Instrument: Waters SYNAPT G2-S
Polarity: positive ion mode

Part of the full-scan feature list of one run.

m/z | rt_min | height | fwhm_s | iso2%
261.110 | 7.02 | 1.0e4 | 17 | -
316.248 | 7.02 | 7.0e3 | 17 | -
233.190 | 7.02 | 6.4e3 | 28 | -
393.151 | 7.02 | 6.0e3 | 12 | -
223.133 | 7.02 | 2.2e3 | 21 | -
255.211 | 7.10 | 2.6e4 | 15 | -
437.214 | 7.10 | 2.3e4 | 15 | -
479.224 | 7.10 | 1.0e4 | 20 | -
251.128 | 7.10 | 8.4e3 | 20 | -
329.251 | 7.10 | 8.1e3 | 15 | -
340.248 | 7.10 | 5.0e3 | 15 | -
203.180 | 7.10 | 3.9e3 | 15 | -
367.138 | 7.10 | 3.4e3 | 12 | -
199.148 | 7.10 | 2.1e3 | 28 | -
384.274 | 7.15 | 2.6e3 | 28 | -
395.167 | 7.15 | 2.2e3 | 25 | -
414.300 | 7.21 | 1.7e5 | 15 | -
472.303 | 7.21 | 5.7e4 | 36 | -
357.279 | 7.21 | 1.3e4 | 20 | -
339.268 | 7.21 | 8.0e3 | 28 | -
321.257 | 7.21 | 4.0e3 | 28 | -
355.263 | 7.29 | 2.8e4 | 20 | -
555.309 | 7.29 | 1.7e4 | 16 | -
412.284 | 7.29 | 6.8e3 | 20 | -
513.268 | 7.29 | 3.7e3 | 12 | -
145.102 | 7.29 | 2.3e3 | 28 | -
342.264 | 7.35 | 2.2e4 | 16 | -
288.290 | 7.43 | 1.4e4 | 13 | -
591.312 | 7.43 | 5.2e3 | 21 | -
416.315 | 7.49 | 3.1e4 | 16 | -
368.279 | 7.57 | 6.8e3 | 15 | -
245.078 | 7.62 | 3.3e3 | 12 | -
350.255 | 7.89 | 2.2e3 | 24 | -
316.321 | 7.95 | 2.2e4 | 16 | -
337.234 | 8.09 | 4.1e3 | 16 | -
337.105 | 8.14 | 2.6e4 | 12 | -
359.240 | 8.22 | 2.2e4 | 13 | -
375.214 | 8.22 | 2.5e3 | 13 | -
139.988 | 8.28 | 7.4e3 | 128 | 42
332.331 | 8.42 | 9.4e3 | 28 | -
100.957 | 8.42 | 4.0e3 | 133 | 20
115.965 | 8.42 | 3.4e3 | 138 | -
581.326 | 8.55 | 2.1e3 | 16 | -
365.136 | 8.69 | 5.0e4 | 13 | -
639.374 | 8.75 | 2.6e4 | 20 | -
610.356 | 8.75 | 1.2e4 | 12 | -
667.405 | 8.75 | 1.1e4 | 20 | -
630.021 | 8.75 | 1.1e4 | 17 | -
623.379 | 8.75 | 7.5e3 | 12 | -
658.388 | 8.75 | 5.0e3 | 17 | -
551.320 | 8.83 | 1.1e5 | 24 | -
536.644 | 8.83 | 1.0e5 | 22 | -
565.995 | 8.83 | 8.1e4 | 17 | -
556.644 | 8.83 | 6.6e4 | 13 | -
793.472 | 8.83 | 6.5e4 | 13 | -
771.459 | 8.83 | 5.2e4 | 13 | -
580.670 | 8.83 | 4.6e4 | 20 | -
537.312 | 8.83 | 3.9e4 | 32 | -
527.294 | 8.83 | 2.8e4 | 13 | -
581.338 | 8.83 | 2.3e4 | 24 | -
579.352 | 8.83 | 2.1e4 | 17 | -
595.680 | 8.83 | 1.8e4 | 17 | -
600.670 | 8.83 | 1.3e4 | 12 | -
601.339 | 8.83 | 9.0e3 | 12 | -
133.087 | 8.83 | 3.3e3 | 25 | -
177.113 | 8.83 | 3.2e3 | 25 | -
124.965 | 8.83 | 3.0e3 | 113 | -
221.138 | 8.83 | 2.7e3 | 17 | -
683.406 | 8.89 | 1.4e5 | 17 | -
705.420 | 8.89 | 1.3e5 | 17 | -
713.407 | 8.89 | 8.7e4 | 17 | -
661.394 | 8.89 | 8.6e4 | 17 | -
727.934 | 8.89 | 6.2e4 | 17 | -
735.419 | 8.89 | 5.3e4 | 20 | -
669.382 | 8.89 | 5.1e4 | 17 | -
658.915 | 8.89 | 3.6e4 | 12 | -
749.445 | 8.89 | 3.5e4 | 13 | -
478.278 | 8.89 | 3.1e4 | 17 | -
507.628 | 8.89 | 2.5e4 | 13 | -
647.367 | 8.89 | 1.6e4 | 12 | -
636.902 | 8.89 | 1.2e4 | 12 | -
758.434 | 8.89 | 1.2e4 | 13 | -
491.301 | 8.89 | 7.0e3 | 12 | -
755.455 | 8.89 | 5.6e3 | 20 | -
673.918 | 8.89 | 2.1e3 | 37 | -
529.315 | 8.97 | 5.0e4 | 16 | -
573.341 | 8.97 | 5.0e4 | 16 | -
595.353 | 8.97 | 3.2e4 | 24 | -
617.368 | 8.97 | 1.7e4 | 16 | -
614.889 | 8.97 | 8.2e3 | 16 | -
575.993 | 8.97 | 2.3e3 | 32 | -
485.289 | 9.03 | 3.7e4 | 17 | -
816.514 | 9.03 | 2.3e4 | 20 | -
756.454 | 9.03 | 5.4e3 | 25 | -
800.481 | 9.03 | 3.1e3 | 29 | -
727.459 | 9.09 | 1.5e5 | 15 | -
771.484 | 9.09 | 6.9e4 | 12 | -
639.406 | 9.09 | 5.7e4 | 15 | -
743.432 | 9.09 | 5.3e4 | 15 | -
722.503 | 9.09 | 3.6e4 | 15 | -
787.459 | 9.09 | 2.5e4 | 12 | -
668.401 | 9.09 | 5.4e3 | 25 | -
690.415 | 9.09 | 4.8e3 | 20 | -
429.318 | 9.09 | 2.7e3 | 12 | -
463.302 | 9.17 | 1.6e4 | 17 | -
551.354 | 9.17 | 7.4e3 | 12 | -
550.429 | 9.17 | 2.3e3 | 17 | -
313.214 | 9.17 | 2.1e3 | 29 | -
350.266 | 9.23 | 3.2e3 | 17 | -
448.272 | 9.23 | 2.5e3 | 17 | -
297.240 | 9.37 | 1.5e4 | 20 | -
443.334 | 9.37 | 8.5e3 | 20 | -
487.359 | 9.37 | 5.1e3 | 20 | -
531.385 | 9.37 | 2.7e3 | 20 | -
341.266 | 9.45 | 1.5e4 | 20 | -
385.292 | 9.45 | 8.0e3 | 15 | -
429.318 | 9.45 | 4.8e3 | 15 | -
491.297 | 9.45 | 4.7e3 | 25 | -
447.271 | 9.45 | 4.1e3 | 12 | -
311.126 | 9.45 | 3.2e3 | 20 | -
144.102 | 9.51 | 3.4e3 | 129 | -
311.256 | 9.57 | 5.9e4 | 17 | -
327.229 | 9.57 | 4.5e3 | 20 | -
373.232 | 9.57 | 2.3e3 | 15 | -
256.263 | 9.64 | 2.4e4 | 17 | -
337.235 | 9.64 | 2.4e4 | 13 | -
355.282 | 9.64 | 2.1e4 | 20 | -
170.097 | 9.64 | 8.0e3 | 248 | -
371.255 | 9.64 | 2.8e3 | 17 | -
184.889 | 9.64 | 2.2e3 | 60 | -
399.307 | 9.70 | 1.2e4 | 37 | -
282.280 | 9.70 | 6.0e3 | 16 | -
282.221 | 9.78 | 2.0e4 | 16 | -
317.120 | 9.78 | 2.8e3 | 249 | -
273.094 | 9.78 | 2.1e3 | 253 | -
325.271 | 9.84 | 2.2e4 | 15 | -
550.628 | 9.84 | 1.9e4 | 12 | -
369.297 | 9.98 | 1.7e4 | 16 | -
413.323 | 9.98 | 1.5e4 | 16 | -
457.349 | 9.98 | 8.6e3 | 20 | -
171.149 | 10.03 | 2.0e3 | 269 | -
217.105 | 10.11 | 4.3e3 | 244 | -
173.079 | 10.17 | 3.8e3 | 249 | -
229.141 | 10.25 | 4.3e3 | 241 | -
338.284 | 10.44 | 6.1e3 | 12 | -
393.297 | 10.58 | 1.7e4 | 13 | -
413.266 | 10.58 | 4.9e3 | 20 | -
429.239 | 10.58 | 4.1e3 | 20 | -
610.182 | 10.77 | 1.2e4 | 16 | 40
631.112 | 10.77 | 4.5e3 | 16 | -
215.126 | 10.77 | 2.6e3 | 241 | -
457.271 | 10.97 | 3.0e3 | 15 | -
441.297 | 10.97 | 2.3e3 | 20 | -
702.410 | 11.24 | 2.6e3 | 12 | -
279.093 | 11.78 | 2.5e3 | 244 | -
125.108 | 12.11 | 2.2e3 | 224 | -
571.320 | 12.58 | 2.1e3 | 21 | -
557.094 | 12.71 | 1.3e4 | 15 | 43
536.164 | 12.71 | 7.5e3 | 15 | -
124.088 | 13.18 | 2.2e4 | 28 | -
273.167 | 13.18 | 2.0e3 | 236 | -
103.956 | 13.24 | 8.5e3 | 20 | -
102.128 | 13.24 | 5.5e3 | 17 | -
144.983 | 13.24 | 5.5e3 | 20 | -
105.954 | 13.24 | 4.4e3 | 40 | -
375.214 | 13.24 | 2.0e3 | 241 | -
146.981 | 13.24 | 2.0e3 | 176 | -
258.899 | 13.30 | 1.3e4 | 20 | -
684.202 | 13.30 | 9.7e3 | 12 | -
274.873 | 13.30 | 5.7e3 | 17 | -
478.835 | 13.30 | 3.7e3 | 17 | -
125.083 | 13.30 | 3.6e3 | 232 | -
410.847 | 13.30 | 3.6e3 | 17 | -
128.144 | 13.30 | 3.0e3 | 15 | -
230.140 | 13.38 | 1.0e4 | 17 | -
158.964 | 13.38 | 8.3e3 | 20 | -
247.167 | 13.38 | 7.7e3 | 25 | -
194.118 | 13.38 | 3.5e3 | 15 | -
213.113 | 13.38 | 3.3e3 | 28 | -
184.885 | 13.52 | 6.2e3 | 13 | -
131.930 | 13.52 | 4.6e3 | 13 | -
156.891 | 13.52 | 2.8e3 | 13 | -
241.884 | 13.52 | 2.7e3 | 13 | -
113.964 | 13.66 | 2.4e4 | 36 | -
141.959 | 13.66 | 7.8e3 | 41 | -
131.951 | 13.71 | 2.0e3 | 44 | -
137.988 | 13.77 | 2.5e4 | 36 | -
114.972 | 13.77 | 3.5e3 | 39 | -
262.857 | 13.77 | 3.4e3 | 36 | -
190.933 | 13.85 | 9.1e3 | 52 | -
126.972 | 13.85 | 5.6e3 | 47 | -
112.956 | 13.85 | 5.0e3 | 47 | -
208.944 | 13.85 | 3.8e3 | 52 | -
142.967 | 13.85 | 3.6e3 | 39 | -
130.967 | 13.90 | 4.0e3 | 43 | -
158.962 | 13.90 | 4.0e3 | 47 | -
117.935 | 13.90 | 3.9e3 | 44 | -
191.940 | 13.90 | 3.0e3 | 36 | -
172.977 | 13.90 | 2.5e3 | 39 | -
